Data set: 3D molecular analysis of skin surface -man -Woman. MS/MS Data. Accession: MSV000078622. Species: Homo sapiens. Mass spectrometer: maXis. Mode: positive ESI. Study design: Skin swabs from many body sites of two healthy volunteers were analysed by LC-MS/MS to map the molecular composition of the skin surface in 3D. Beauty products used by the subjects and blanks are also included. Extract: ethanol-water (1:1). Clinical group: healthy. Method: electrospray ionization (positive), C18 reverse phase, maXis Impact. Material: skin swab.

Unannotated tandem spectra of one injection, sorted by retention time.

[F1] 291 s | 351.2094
data <- data.frame(mz_array = c(131.0562, 137.0614, 138.0231, 179.1130, 216.8203, 223.0959, 239.1797, 242.0757, 251.1270, 252.1342, 253.0389, 256.2245, 273.8526, 276.8482, 321.1783, 342.1340, 345.0449, 349.1971),
  intensity_array = c(48, 42, 52, 44, 36, 55, 45, 47, 46, 46, 43, 44, 40, 48, 41, 49, 49, 100))

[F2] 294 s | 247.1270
data <- data.frame(mz_array = c(112.0854, 121.8497, 129.0880, 135.0484, 136.8656, 144.1099, 149.0959, 178.7960, 189.1154, 238.1463, 245.1005, 247.1296),
  intensity_array = c(5, 19, 8, 14, 19, 14, 18, 14, 12, 19, 13, 100))

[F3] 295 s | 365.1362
data <- data.frame(mz_array = c(86.9955, 107.0461, 129.0858, 172.0791, 179.0383, 221.0701, 234.9108, 243.1048, 277.0567, 280.9664, 342.0417, 347.1960, 349.2060, 349.2351, 349.8752, 363.2001, 363.2582, 365.1347),
  intensity_array = c(5, 7, 7, 6, 8, 6, 5, 5, 6, 6, 8, 8, 6, 7, 5, 7, 5, 100))

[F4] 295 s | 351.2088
data <- data.frame(mz_array = c(125.0941, 133.0689, 153.0886, 191.1022, 201.0879, 207.1361, 222.0831, 251.1300, 261.1188, 261.3215, 267.1971, 273.1447, 290.2296, 325.1281, 333.1734, 349.1864, 349.2537, 351.2130),
  intensity_array = c(19, 21, 17, 21, 17, 16, 15, 16, 18, 16, 17, 22, 24, 15, 21, 36, 24, 100))

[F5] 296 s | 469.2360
data <- data.frame(mz_array = c(223.0959, 238.1465, 243.1142, 247.1355, 327.1521, 335.6924, 349.1728, 364.2379, 365.2528, 368.8602, 412.7100, 413.1508, 416.1419, 450.1695, 466.2870, 467.2502, 467.2924, 469.2309),
  intensity_array = c(45, 54, 51, 61, 45, 44, 42, 45, 44, 46, 48, 44, 48, 44, 53, 100, 46, 51))

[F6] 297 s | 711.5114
data <- data.frame(mz_array = c(137.0607, 142.0480, 219.1124, 226.2146, 227.2174, 237.0544, 253.1371, 315.1784, 321.2411, 366.1370, 367.2563, 368.2587, 400.1948, 501.2778, 595.3699, 631.2905, 634.7559, 709.3989),
  intensity_array = c(12, 10, 9, 10, 9, 11, 10, 11, 9, 12, 100, 19, 11, 9, 11, 10, 10, 10))

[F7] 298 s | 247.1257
data <- data.frame(mz_array = c(99.8863, 99.9082, 135.0554, 161.8420, 211.7508, 219.9115, 221.1441, 230.7866, 231.1344, 232.8108, 241.9643, 245.0983),
  intensity_array = c(20, 27, 81, 100, 59, 42, 50, 55, 34, 94, 52, 31))

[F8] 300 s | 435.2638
data <- data.frame(mz_array = c(112.0771, 115.0550, 151.0417, 173.1199, 243.1049, 255.0470, 265.1353, 287.0377, 292.9318, 360.0903, 365.1691, 391.1600, 396.2664, 399.2953, 407.2050, 428.2347, 433.2532, 435.2689),
  intensity_array = c(12, 12, 12, 14, 13, 12, 12, 13, 16, 13, 13, 14, 14, 13, 14, 13, 55, 100))

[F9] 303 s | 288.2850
data <- data.frame(mz_array = c(106.0927, 135.0554, 147.0831, 187.2232, 198.1548, 204.0908, 210.1548, 211.0415, 221.2652, 223.1521, 227.1691, 233.0930, 239.2841, 244.0894, 251.1772, 271.1949, 272.1981, 286.2789),
  intensity_array = c(51, 100, 66, 20, 52, 44, 40, 23, 79, 27, 49, 21, 17, 55, 23, 54, 38, 52))

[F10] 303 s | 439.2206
data <- data.frame(mz_array = c(133.0987, 169.0869, 213.0500, 225.1039, 261.1123, 277.0732, 287.9993, 303.0878, 353.2525, 359.2218, 383.2600, 389.6770, 392.9654, 395.1140, 402.2435, 424.3304, 437.2188, 437.2572),
  intensity_array = c(73, 52, 68, 60, 48, 48, 52, 57, 67, 53, 56, 59, 67, 48, 61, 67, 100, 75))

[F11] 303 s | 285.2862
data <- data.frame(mz_array = c(84.1035, 90.9662, 113.0568, 117.0964, 135.0831, 168.1410, 182.2188, 189.1044, 189.1235, 194.2406, 200.1069, 222.9619, 240.2315, 242.0879, 243.2257, 283.1419, 283.1994, 285.2829),
  intensity_array = c(38, 40, 44, 53, 41, 36, 40, 37, 30, 30, 45, 43, 79, 37, 38, 52, 39, 100))

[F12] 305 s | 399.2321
data <- data.frame(mz_array = c(171.0702, 179.0677, 193.1190, 211.1272, 214.0391, 235.1245, 236.0716, 269.0126, 269.1269, 270.2414, 289.1322, 329.6697, 381.1669, 383.1980, 383.2381, 397.1902, 397.3449, 399.2371),
  intensity_array = c(34, 41, 32, 39, 37, 43, 42, 38, 41, 30, 34, 31, 32, 33, 61, 39, 42, 100))

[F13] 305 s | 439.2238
data <- data.frame(mz_array = c(123.0833, 147.0446, 209.1204, 212.0694, 243.0894, 269.1595, 282.1689, 309.2174, 324.2999, 326.1664, 327.1736, 340.2589, 348.1872, 414.7058, 420.1549, 421.8579, 437.2437, 439.2283),
  intensity_array = c(19, 19, 18, 18, 27, 16, 16, 19, 17, 19, 18, 21, 22, 20, 16, 23, 43, 100))

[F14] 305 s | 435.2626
data <- data.frame(mz_array = c(130.0941, 150.0917, 171.9225, 184.8669, 195.1212, 217.1662, 254.1482, 275.1651, 309.1649, 312.0202, 318.1215, 351.2654, 366.1587, 377.0899, 377.1285, 384.8908, 433.2386, 435.2668),
  intensity_array = c(16, 13, 19, 13, 17, 17, 13, 16, 14, 12, 13, 17, 12, 12, 13, 14, 43, 100))

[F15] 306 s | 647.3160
data <- data.frame(mz_array = c(106.0415, 129.0270, 167.0640, 262.1523, 283.0891, 305.1368, 335.9950, 337.1132, 385.1914, 394.8729, 408.2981, 433.2660, 514.4329, 564.3150, 586.8430, 623.3188, 645.3321, 645.7303),
  intensity_array = c(72, 69, 94, 70, 69, 69, 70, 100, 70, 73, 70, 81, 70, 76, 73, 87, 94, 88))

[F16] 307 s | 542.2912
data <- data.frame(mz_array = c(183.0986, 221.0759, 223.1077, 365.1462, 380.2269, 401.2482, 423.2571, 434.1904, 486.2888, 498.9939, 506.2943, 510.0039, 520.3001, 520.8405, 523.3237, 539.2974, 540.3218, 542.2965),
  intensity_array = c(34, 32, 32, 38, 32, 32, 32, 32, 32, 38, 32, 55, 38, 35, 34, 35, 33, 100))

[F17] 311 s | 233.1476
data <- data.frame(mz_array = c(121.0426, 179.0038, 207.0761, 209.0657, 225.0653, 231.1283),
  intensity_array = c(72, 70, 54, 100, 77, 61))

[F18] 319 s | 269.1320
data <- data.frame(mz_array = c(91.9829, 120.8566, 134.8960, 141.0892, 169.9346, 207.1822, 209.1147, 209.1637, 211.1459, 211.9884, 227.9711, 233.2302, 241.0333, 267.1161, 267.1539, 267.1844, 269.1330),
  intensity_array = c(9, 31, 27, 26, 29, 17, 21, 25, 15, 37, 13, 15, 33, 22, 59, 24, 100))

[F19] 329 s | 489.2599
data <- data.frame(mz_array = c(171.1366, 185.1568, 224.2302, 258.9656, 291.1600, 307.1736, 326.2638, 362.1293, 389.1868, 423.2372, 445.2385, 466.9152, 470.0471, 475.3481, 478.7777, 486.7764, 487.2912, 489.2629),
  intensity_array = c(9, 7, 7, 9, 7, 9, 8, 7, 8, 7, 8, 8, 9, 7, 9, 15, 14, 100))

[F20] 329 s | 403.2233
data <- data.frame(mz_array = c(171.1380, 216.8469, 226.2219, 227.2206, 252.1597, 270.2398, 271.2472, 291.1464, 349.1613, 369.7059, 371.2230, 386.1888, 387.2417, 394.2132, 395.6886, 401.2115, 401.2642, 401.7129),
  intensity_array = c(51, 30, 62, 58, 39, 68, 100, 34, 37, 36, 33, 34, 35, 39, 40, 81, 37, 34))

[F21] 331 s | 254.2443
data <- data.frame(mz_array = c(121.0975, 151.1153, 155.1075, 156.1056, 168.8001, 169.0821, 197.1870, 202.1481, 211.1721, 219.2083, 235.1431, 237.0975, 237.1864, 252.2072, 254.2450),
  intensity_array = c(15, 15, 18, 16, 11, 13, 15, 17, 15, 15, 20, 14, 17, 15, 100))

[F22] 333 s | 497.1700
data <- data.frame(mz_array = c(171.1406, 180.0920, 223.0098, 247.1248, 273.1911, 284.1921, 316.2005, 327.1954, 335.0510, 378.9049, 471.3336, 475.2350, 481.3508, 482.2683, 493.4477, 494.3279, 495.2630, 497.1770),
  intensity_array = c(45, 45, 59, 38, 45, 53, 46, 38, 43, 38, 40, 100, 66, 55, 39, 62, 46, 100))

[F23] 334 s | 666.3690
data <- data.frame(mz_array = c(82.0338, 88.0608, 153.0912, 174.1376, 185.1080, 199.1707, 324.1423, 532.3185, 601.3146, 624.0252, 658.9213, 662.7896, 663.4430, 663.8199, 663.9276, 664.3850, 664.8254, 666.3754),
  intensity_array = c(18, 16, 16, 16, 23, 18, 16, 17, 16, 16, 17, 20, 19, 16, 18, 56, 24, 100))

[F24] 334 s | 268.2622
data <- data.frame(mz_array = c(81.9347, 135.1112, 178.0864, 204.1424, 205.2016, 213.0675, 213.0911, 229.2141, 235.2133, 251.1935, 251.2314, 252.1344, 265.1259, 268.2639),
  intensity_array = c(5, 39, 22, 28, 26, 30, 35, 28, 22, 27, 28, 35, 26, 100))

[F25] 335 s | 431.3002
data <- data.frame(mz_array = c(150.0260, 195.2076, 217.1606, 225.0386, 229.0604, 242.0852, 254.2472, 255.2504, 290.2233, 298.2719, 298.3220, 299.2766, 361.1981, 377.3106, 400.2588, 404.2067, 429.1500, 429.2491),
  intensity_array = c(22, 25, 17, 21, 18, 19, 96, 40, 22, 100, 17, 39, 17, 20, 20, 19, 20, 22))

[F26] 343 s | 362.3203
data <- data.frame(mz_array = c(145.1203, 164.0756, 184.8104, 187.0766, 211.0767, 221.1206, 239.1184, 274.1956, 279.2747, 308.2840, 316.6575, 319.1950, 319.2199, 325.9872, 326.3027, 344.3157, 345.3130, 345.3449),
  intensity_array = c(21, 23, 20, 20, 18, 19, 20, 18, 17, 18, 26, 20, 20, 24, 31, 100, 31, 19))

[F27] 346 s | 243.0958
data <- data.frame(mz_array = c(98.0824, 125.9507, 135.1204, 138.9719, 179.1132, 182.1950, 183.1763, 183.8213, 184.1885, 207.1737, 217.1284, 218.0444, 226.2136, 227.1156, 227.2043, 229.1358, 241.1417, 243.0986),
  intensity_array = c(31, 26, 31, 29, 26, 26, 35, 31, 35, 41, 33, 34, 53, 26, 79, 29, 31, 100))

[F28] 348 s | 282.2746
data <- data.frame(mz_array = c(97.1012, 109.1029, 117.0944, 167.1080, 191.1025, 199.1735, 207.1507, 215.0334, 243.0989, 247.0842, 252.2642, 253.2738, 262.2493, 263.7761, 264.2648, 267.1617, 279.3112, 282.2774),
  intensity_array = c(10, 11, 11, 6, 9, 9, 11, 13, 11, 11, 19, 10, 11, 8, 22, 10, 7, 100))

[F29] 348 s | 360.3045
data <- data.frame(mz_array = c(112.0793, 114.0943, 132.1111, 146.0665, 150.1113, 195.2159, 217.1459, 235.9923, 247.1718, 249.1880, 255.2252, 256.2151, 265.1064, 301.2132, 326.2889, 343.2525, 358.1857, 358.2121),
  intensity_array = c(50, 42, 59, 43, 63, 62, 50, 56, 36, 41, 100, 48, 41, 61, 37, 70, 47, 36))

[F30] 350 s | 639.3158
data <- data.frame(mz_array = c(148.9915, 223.1435, 245.1419, 282.1289, 313.1639, 321.2069, 325.6634, 331.1537, 337.1673, 338.0989, 418.1135, 422.2423, 489.2342, 613.6865, 636.3545, 637.3319, 637.3553, 637.4011),
  intensity_array = c(49, 50, 53, 57, 51, 55, 61, 100, 49, 50, 47, 48, 48, 63, 47, 52, 82, 45))

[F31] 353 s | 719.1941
data <- data.frame(mz_array = c(139.1161, 160.9117, 184.1075, 224.2034, 227.1365, 227.2011, 260.1809, 317.2314, 337.1042, 338.1028, 405.0915, 550.2903, 657.0224, 700.3710, 715.3962, 716.0743, 716.3156, 717.3940),
  intensity_array = c(9, 10, 10, 10, 10, 9, 10, 9, 100, 13, 11, 9, 10, 11, 12, 10, 10, 13))

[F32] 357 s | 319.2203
data <- data.frame(mz_array = c(91.0537, 108.1198, 113.0169, 133.0875, 151.1104, 218.9829, 221.1235, 241.2220, 249.1881, 261.0357, 269.1533, 271.1947, 299.2475, 302.2193, 317.2031, 317.2279, 317.3340, 319.2219),
  intensity_array = c(12, 10, 16, 17, 13, 23, 17, 17, 13, 10, 16, 16, 12, 17, 18, 28, 16, 100))

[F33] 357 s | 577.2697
data <- data.frame(mz_array = c(121.1085, 145.0555, 192.0613, 205.1304, 246.1373, 277.1367, 311.1267, 312.1248, 337.1012, 350.1998, 371.2076, 387.2613, 401.2698, 471.6581, 477.7031, 536.2756, 536.5199, 575.3281),
  intensity_array = c(33, 31, 31, 44, 37, 31, 100, 52, 82, 30, 31, 31, 33, 42, 39, 33, 35, 39))

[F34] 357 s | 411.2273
data <- data.frame(mz_array = c(158.9633, 189.1566, 204.9079, 214.0974, 217.1575, 276.2393, 277.1729, 281.3505, 297.1575, 331.1568, 341.0526, 355.1821, 364.1544, 388.2643, 397.9562, 399.6893, 409.0841, 409.2561),
  intensity_array = c(59, 73, 75, 62, 59, 60, 59, 57, 60, 97, 59, 60, 100, 63, 73, 65, 89, 57))

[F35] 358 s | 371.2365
data <- data.frame(mz_array = c(105.0702, 132.9680, 137.0591, 153.9716, 171.1027, 189.0854, 200.1691, 231.0558, 254.2023, 254.2386, 261.0644, 271.3387, 297.1953, 311.1209, 311.2052, 317.6890, 369.2562, 371.2410),
  intensity_array = c(17, 17, 22, 28, 25, 18, 20, 21, 27, 41, 20, 23, 19, 19, 22, 28, 36, 100))

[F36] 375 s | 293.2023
data <- data.frame(mz_array = c(109.0364, 117.0728, 133.0002, 142.0720, 158.2038, 207.0990, 245.1326, 245.9372, 248.1490, 273.0298, 276.1532, 277.2160, 288.0638, 291.1481, 291.1894),
  intensity_array = c(55, 75, 100, 74, 70, 75, 58, 74, 79, 75, 49, 70, 25, 92, 85))

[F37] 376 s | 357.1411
data <- data.frame(mz_array = c(80.0770, 137.0964, 141.1270, 147.1098, 157.0840, 183.0852, 211.1256, 243.1453, 288.9259, 296.3380, 311.1981, 314.0099, 314.1899, 316.1898, 323.2112, 334.1990, 355.1554, 355.2758),
  intensity_array = c(37, 28, 30, 31, 39, 28, 29, 37, 30, 32, 39, 41, 33, 32, 33, 33, 100, 31))

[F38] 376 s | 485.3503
data <- data.frame(mz_array = c(98.0646, 206.8843, 241.8900, 252.0675, 254.1324, 269.9929, 278.8056, 308.2919, 309.2958, 311.3000, 333.2209, 349.6745, 383.1658, 401.1789, 402.7671, 424.1719, 425.1923, 467.2374),
  intensity_array = c(15, 16, 13, 12, 16, 13, 16, 100, 22, 13, 14, 13, 15, 24, 15, 16, 13, 14))

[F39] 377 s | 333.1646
data <- data.frame(mz_array = c(105.0294, 113.0866, 149.0595, 169.1259, 196.1958, 234.1306, 253.2155, 253.2632, 254.2122, 293.1669, 293.2180, 299.2162, 313.1824, 313.3048, 314.1829, 315.8571, 331.1774, 331.2001),
  intensity_array = c(18, 13, 14, 17, 14, 21, 100, 14, 13, 19, 13, 19, 32, 16, 11, 11, 15, 19))

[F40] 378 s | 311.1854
data <- data.frame(mz_array = c(143.0868, 150.0990, 171.0078, 185.0294, 187.1472, 191.0996, 249.1501, 291.2072, 293.1703, 294.0126, 295.1844, 296.0160, 305.8492, 307.7003, 309.1377),
  intensity_array = c(94, 77, 64, 74, 70, 49, 68, 72, 100, 77, 83, 43, 42, 72, 83))

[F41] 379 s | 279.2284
data <- data.frame(mz_array = c(97.1051, 109.1021, 117.9682, 123.0501, 123.1148, 135.1144, 145.0961, 155.1445, 175.1423, 187.1444, 203.1395, 223.1761, 261.2830, 277.0867, 277.1433, 277.1794, 277.2557, 279.2318),
  intensity_array = c(30, 61, 33, 34, 67, 31, 26, 36, 26, 26, 26, 56, 29, 35, 47, 29, 33, 100))

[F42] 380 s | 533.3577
data <- data.frame(mz_array = c(125.0720, 145.0962, 213.1142, 227.2032, 263.2332, 288.2834, 299.0510, 387.1904, 396.8770, 489.2167, 498.4120, 500.6006, 519.3430, 522.1545, 527.9054, 531.3201, 531.7263, 533.3655),
  intensity_array = c(5, 4, 4, 3, 4, 3, 4, 3, 3, 4, 4, 3, 4, 3, 4, 4, 3, 100))

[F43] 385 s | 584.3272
data <- data.frame(mz_array = c(135.1226, 161.1262, 189.1237, 227.2084, 245.1949, 281.1402, 325.2864, 327.2457, 337.1052, 355.1821, 421.7272, 536.2797, 558.6698, 560.8030, 565.3087, 567.3928, 582.3301, 582.6368),
  intensity_array = c(75, 75, 83, 81, 80, 75, 75, 80, 75, 80, 75, 80, 76, 83, 83, 100, 88, 93))

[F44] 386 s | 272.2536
data <- data.frame(mz_array = c(125.0966, 137.1618, 151.1520, 153.0938, 204.0770, 211.2023, 212.0464, 219.2068, 237.2139, 255.1744, 255.2356, 256.2279),
  intensity_array = c(93, 26, 80, 89, 56, 82, 10, 64, 46, 66, 100, 67))

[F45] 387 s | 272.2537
data <- data.frame(mz_array = c(111.1164, 125.1367, 133.9800, 147.1123, 149.0987, 177.0630, 194.9881, 211.2042, 212.2051, 229.0063, 247.2221, 253.1311, 253.2182, 254.2466, 255.2320, 256.2369, 264.1579, 272.2573),
  intensity_array = c(8, 8, 8, 7, 7, 8, 7, 13, 7, 8, 8, 8, 7, 12, 36, 10, 8, 100))

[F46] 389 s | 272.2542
data <- data.frame(mz_array = c(94.0715, 109.0967, 125.0965, 125.8881, 140.1735, 155.1049, 211.1980, 211.9102, 229.0815, 236.2125, 254.2183, 254.2595, 255.2294, 270.1926, 270.3180, 272.2569),
  intensity_array = c(31, 22, 23, 21, 7, 14, 20, 16, 12, 21, 19, 16, 19, 32, 29, 100))

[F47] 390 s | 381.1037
data <- data.frame(mz_array = c(151.0809, 211.9796, 225.2086, 234.0027, 286.3132, 297.2363, 297.9918, 298.2392, 329.2904, 343.3371, 345.2446, 348.4027, 353.3351, 379.1528, 381.1092),
  intensity_array = c(26, 23, 19, 17, 16, 22, 15, 41, 13, 3, 16, 7, 18, 11, 100))

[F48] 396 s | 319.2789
data <- data.frame(mz_array = c(133.0875, 151.0986, 198.9714, 206.7957, 213.8269, 214.1617, 231.1346, 252.8967, 263.2366, 290.7458, 299.2165, 309.2177, 316.6822, 317.1664, 317.2043, 317.2740),
  intensity_array = c(72, 51, 36, 31, 39, 54, 47, 65, 58, 24, 53, 14, 50, 72, 100, 46))

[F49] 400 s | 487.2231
data <- data.frame(mz_array = c(107.0111, 227.2012, 243.1235, 247.1059, 299.1851, 310.3083, 310.3524, 311.3232, 343.7040, 352.3199, 373.2116, 401.0989, 401.1780, 402.1719, 410.3196, 481.2719, 483.9332, 485.2779),
  intensity_array = c(28, 48, 27, 35, 28, 39, 26, 31, 27, 27, 26, 29, 30, 27, 47, 31, 28, 100))

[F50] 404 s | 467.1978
data <- data.frame(mz_array = c(113.0717, 184.1099, 212.0403, 227.2015, 240.9837, 260.1549, 320.1624, 351.1459, 355.0728, 356.0801, 358.0949, 371.2492, 385.2952, 427.4194, 451.3399, 464.2794, 465.3203, 467.2041),
  intensity_array = c(5, 5, 4, 9, 5, 4, 5, 4, 8, 4, 5, 5, 8, 4, 5, 5, 7, 100))

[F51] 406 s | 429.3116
data <- data.frame(mz_array = c(95.0857, 109.1007, 254.2402, 288.6957, 297.2705, 298.2838, 299.2643, 310.3096, 324.3200, 325.3260, 326.3375, 349.8902, 366.0520, 393.6596, 427.1931, 427.3839, 427.4647, 429.3163),
  intensity_array = c(11, 12, 12, 12, 13, 15, 11, 16, 100, 68, 11, 14, 13, 12, 14, 26, 12, 78))

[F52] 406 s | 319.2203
data <- data.frame(mz_array = c(97.1051, 123.0501, 151.1077, 163.1232, 169.0534, 249.1406, 263.2395, 317.1459, 319.2228),
  intensity_array = c(20, 20, 14, 3, 8, 24, 18, 12, 100))

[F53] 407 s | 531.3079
data <- data.frame(mz_array = c(117.0964, 133.0860, 169.2009, 177.1074, 198.9738, 221.1396, 253.2192, 257.2522, 258.2462, 283.1761, 301.2689, 310.2645, 311.2505, 345.2961, 371.1570, 451.3613, 452.3642, 529.6434),
  intensity_array = c(15, 26, 16, 18, 21, 16, 15, 20, 18, 36, 16, 19, 17, 15, 16, 100, 17, 31))

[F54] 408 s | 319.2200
data <- data.frame(mz_array = c(166.0621, 178.0596, 186.0459, 223.2592, 316.2001, 317.1458, 317.2030, 317.2344, 319.2224),
  intensity_array = c(7, 8, 9, 4, 9, 8, 7, 4, 100))

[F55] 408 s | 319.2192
data <- data.frame(mz_array = c(149.0571, 162.9097, 171.1821, 196.2264, 242.0973, 249.1124, 274.0798, 277.1462, 282.2892, 284.9877, 292.3256, 317.0999, 317.2035, 319.2227),
  intensity_array = c(7, 4, 5, 5, 7, 4, 11, 4, 5, 2, 7, 4, 6, 100))

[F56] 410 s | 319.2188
data <- data.frame(mz_array = c(113.8689, 119.9654, 160.1902, 163.8791, 179.9824, 192.8978, 281.1768, 319.2224),
  intensity_array = c(13, 13, 15, 6, 11, 4, 11, 100))

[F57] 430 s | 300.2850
data <- data.frame(mz_array = c(107.0851, 109.9108, 125.1364, 132.1680, 145.0866, 149.1323, 149.9159, 152.9654, 166.1749, 177.1709, 246.2178, 257.2447, 261.1883, 263.2263, 264.2413, 267.1677, 283.2623, 300.2892),
  intensity_array = c(14, 14, 14, 16, 13, 15, 13, 15, 17, 23, 26, 15, 14, 13, 16, 16, 39, 100))

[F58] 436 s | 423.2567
data <- data.frame(mz_array = c(145.0984, 149.0424, 239.1487, 255.2292, 357.2441, 383.2328, 385.1802, 387.2567, 395.2169, 403.1956, 412.2650, 412.7663, 420.3016, 420.7750, 420.8036, 421.2667, 421.2978, 423.2616),
  intensity_array = c(11, 11, 9, 14, 8, 11, 29, 8, 8, 10, 8, 8, 8, 9, 8, 11, 17, 100))

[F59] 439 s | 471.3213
data <- data.frame(mz_array = c(98.0252, 102.0905, 123.1142, 178.9878, 211.0186, 235.1642, 241.1846, 277.9388, 304.1077, 329.3048, 339.1914, 405.1953, 419.1437, 436.4911, 468.3522, 468.4276, 469.3013, 469.3397),
  intensity_array = c(63, 54, 73, 65, 57, 83, 52, 59, 100, 57, 76, 65, 57, 57, 60, 54, 57, 62))

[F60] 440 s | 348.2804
data <- data.frame(mz_array = c(151.1004, 207.0016, 208.8269, 219.8022, 223.1464, 271.1649, 275.1056, 277.8127, 283.1494, 331.2798, 332.2441, 333.2898, 345.1151, 348.2840),
  intensity_array = c(11, 13, 8, 13, 18, 8, 6, 2, 17, 10, 12, 11, 9, 100))

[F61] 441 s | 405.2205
data <- data.frame(mz_array = c(225.2803, 226.2179, 227.2263, 230.1731, 244.7992, 247.2436, 264.1025, 270.2466, 274.0634, 319.1661, 325.2687, 326.2719, 327.2728, 337.1051, 358.3173, 372.2702, 402.3477, 403.2502),
  intensity_array = c(14, 22, 20, 13, 20, 14, 16, 27, 19, 22, 100, 13, 18, 16, 14, 16, 17, 17))

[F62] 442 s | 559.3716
data <- data.frame(mz_array = c(196.8627, 215.1675, 216.9257, 277.1761, 295.1946, 311.2577, 312.2065, 383.2933, 384.2935, 397.3130, 414.3005, 424.4044, 427.2042, 438.1935, 474.7445, 500.0438, 556.4653, 557.3591),
  intensity_array = c(54, 62, 52, 69, 67, 79, 90, 100, 52, 70, 67, 82, 84, 64, 56, 56, 69, 70))

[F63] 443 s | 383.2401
data <- data.frame(mz_array = c(107.0709, 109.1091, 111.1120, 135.0624, 170.9995, 187.0292, 188.0276, 189.1620, 197.2231, 237.1829, 273.1743, 303.2943, 307.1453, 329.2433, 336.3563, 342.1964, 366.3735, 367.3731),
  intensity_array = c(43, 32, 28, 25, 20, 30, 22, 24, 29, 21, 49, 59, 25, 33, 30, 23, 100, 46))

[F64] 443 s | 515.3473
data <- data.frame(mz_array = c(125.0942, 173.0963, 236.2428, 317.2594, 342.6826, 359.2446, 396.2267, 427.2137, 441.5330, 451.2089, 457.3261, 474.9266, 495.3858, 497.3058, 497.3680, 512.3899, 513.3538, 515.3541),
  intensity_array = c(7, 8, 8, 7, 7, 6, 9, 6, 12, 10, 9, 6, 7, 8, 8, 9, 12, 100))

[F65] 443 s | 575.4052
data <- data.frame(mz_array = c(235.1336, 236.1052, 270.2512, 393.1938, 397.3353, 415.4599, 418.2395, 452.0125, 453.2194, 472.5483, 495.3671, 511.3722, 554.9686, 572.9579, 573.0055, 573.3391, 573.3885, 575.4124),
  intensity_array = c(11, 11, 13, 11, 12, 13, 11, 12, 11, 15, 12, 11, 11, 17, 13, 12, 13, 100))

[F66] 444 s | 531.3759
data <- data.frame(mz_array = c(99.8783, 159.9611, 239.8481, 241.1568, 253.1972, 365.1425, 371.8133, 390.2944, 413.2560, 421.1938, 433.9997, 452.1819, 475.4344, 497.3237, 497.5368, 509.2995, 528.2894, 529.3558),
  intensity_array = c(58, 48, 55, 45, 47, 53, 53, 46, 51, 45, 48, 46, 47, 48, 57, 54, 51, 100))

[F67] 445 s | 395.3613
data <- data.frame(mz_array = c(136.0243, 145.1046, 157.1044, 160.9244, 167.0824, 173.1369, 185.1271, 244.1398, 258.2328, 275.2712, 289.2918, 298.2523, 314.2961, 343.2177, 343.3026, 353.2796, 364.9492, 373.2046),
  intensity_array = c(52, 100, 56, 51, 56, 53, 51, 54, 52, 51, 75, 56, 63, 57, 54, 86, 59, 54))

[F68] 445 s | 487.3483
data <- data.frame(mz_array = c(144.0935, 148.9893, 175.1452, 201.1702, 203.1796, 206.1409, 254.2438, 261.1741, 295.1920, 297.1991, 313.1988, 331.2224, 335.1571, 354.3466, 422.1939, 423.2006, 427.2227, 485.3145),
  intensity_array = c(47, 38, 38, 42, 51, 37, 54, 52, 84, 39, 100, 54, 37, 46, 44, 40, 42, 40))

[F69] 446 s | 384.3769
data <- data.frame(mz_array = c(103.8883, 121.1063, 148.9861, 153.0938, 205.1333, 213.1232, 239.2385, 257.2518, 273.1848, 325.3227, 341.2736, 345.3339, 365.2116, 366.3598, 372.2285, 373.2315, 382.2385, 382.3030),
  intensity_array = c(30, 39, 100, 38, 31, 37, 77, 69, 31, 32, 32, 32, 48, 36, 40, 32, 37, 32))

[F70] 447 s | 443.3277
data <- data.frame(mz_array = c(221.1473, 250.1191, 279.2116, 279.8172, 285.1932, 295.1917, 311.2934, 315.2212, 332.2193, 334.6653, 359.2340, 370.8512, 387.3084, 408.8863, 412.2256, 422.1939, 441.7220, 443.3328),
  intensity_array = c(7, 8, 9, 9, 7, 11, 7, 6, 8, 7, 7, 9, 8, 9, 7, 7, 10, 100))

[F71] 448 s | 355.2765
data <- data.frame(mz_array = c(122.1642, 130.0760, 147.1147, 178.9107, 216.8555, 232.2645, 295.2826, 297.2604, 299.1508, 313.2767, 321.2783, 327.9771, 331.2999, 337.2807, 346.4180, 351.9299, 353.2639, 355.2817),
  intensity_array = c(3, 4, 5, 3, 4, 5, 3, 5, 6, 4, 4, 6, 10, 4, 3, 3, 4, 100))

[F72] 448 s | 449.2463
data <- data.frame(mz_array = c(98.0449, 100.1093, 140.0344, 149.0304, 245.2230, 337.2624, 344.0659, 369.1738, 369.2964, 370.2971, 401.1709, 409.1627, 409.2019, 410.1586, 446.2845, 447.2269, 447.3008, 449.2466),
  intensity_array = c(8, 7, 7, 10, 7, 7, 7, 8, 100, 18, 7, 7, 47, 8, 8, 7, 12, 22))

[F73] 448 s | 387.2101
data <- data.frame(mz_array = c(148.9877, 149.1009, 150.9928, 151.0369, 169.0121, 195.0295, 213.8296, 217.1634, 225.0176, 247.1436, 257.0982, 325.2146, 343.0145, 345.1485, 348.2096, 385.1845, 385.2918, 387.2131),
  intensity_array = c(85, 35, 42, 29, 26, 31, 22, 35, 26, 34, 31, 39, 28, 33, 29, 29, 68, 100))

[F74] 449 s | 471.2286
data <- data.frame(mz_array = c(113.1331, 142.9362, 143.0225, 143.0678, 159.1163, 197.1337, 219.1388, 236.9746, 296.1838, 297.2603, 325.2145, 348.0572, 390.6562, 410.1987, 415.3180, 417.2429, 420.3263, 422.4672),
  intensity_array = c(82, 74, 77, 72, 89, 79, 81, 75, 74, 70, 91, 100, 79, 70, 77, 75, 82, 70))
